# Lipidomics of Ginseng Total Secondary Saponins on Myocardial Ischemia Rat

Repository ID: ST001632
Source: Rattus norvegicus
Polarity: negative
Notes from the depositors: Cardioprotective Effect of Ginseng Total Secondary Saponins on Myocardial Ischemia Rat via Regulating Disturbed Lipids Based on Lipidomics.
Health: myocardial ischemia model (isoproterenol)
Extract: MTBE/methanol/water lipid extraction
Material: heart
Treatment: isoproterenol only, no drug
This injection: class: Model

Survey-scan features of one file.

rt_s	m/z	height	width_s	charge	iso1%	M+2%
1039	806.413	3.4e3	14	-	-	-
1039	837.479	1.4e3	9	-	-	-
1040	716.474	5.1e3	27	-	-	-
1042	830.564	8.8e2	13	-	-	-
1046	677.497	2.4e3	22	-	-	-
1047	803.566	9.1e2	7	-	-	-
1052	804.577	1.8e3	8	-	-	-
1053	791.490	3.6e3	57	-	-	-
1056	918.496	4.0e3	9	-	-	-
1056	849.565	1.9e3	25	-	-	-
1056	737.484	1.2e3	5	-	-	-
1057	418.293	1.3e3	7	-	-	-
1058	828.570	2.8e3	16	-	-	-
1058	830.563	1.5e3	11	-	-	-
1059	810.527	9.8e2	8	-	-	-
1062	762.514	1.9e3	13	-	-	-
1063	967.665	2.2e3	8	-	-	-
1063	627.410	1.3e3	9	-	-	-
1064	831.595	1.4e3	9	-	-	-
1076	742.540	2.2e3	25	-	-	-
1077	855.583	2.2e3	72	-	-	-
1077	951.676	1.0e3	9	-	-	-
1081	802.561	1.5e3	20	-	-	-
1083	742.500	2.2e3	12	-	-	-
1083	905.577	1.7e3	15	-	-	-
1085	885.466	1.4e3	10	-	-	-
1087	418.293	1.2e3	31	-	-	-
1087	737.485	1.0e3	7	-	-	-
1093	854.597	1.5e3	11	-	-	-
1093	837.480	9.9e2	20	-	-	-
1094	967.665	1.2e3	9	-	-	-
1096	791.544	9.8e2	9	-	-	-
1098	875.597	1.4e3	8	-	-	-
1101	413.279	1.4e3	25	-	-	-
1105	762.514	2.0e3	15	-	-	-
1105	742.539	1.2e3	11	-	-	-
1107	600.390	2.0e3	52	-	-	-
1111	950.676	4.0e3	30	-	-	-
1116	767.543	1.8e3	19	-	-	-
1117	829.558	4.5e3	60	-	-	-
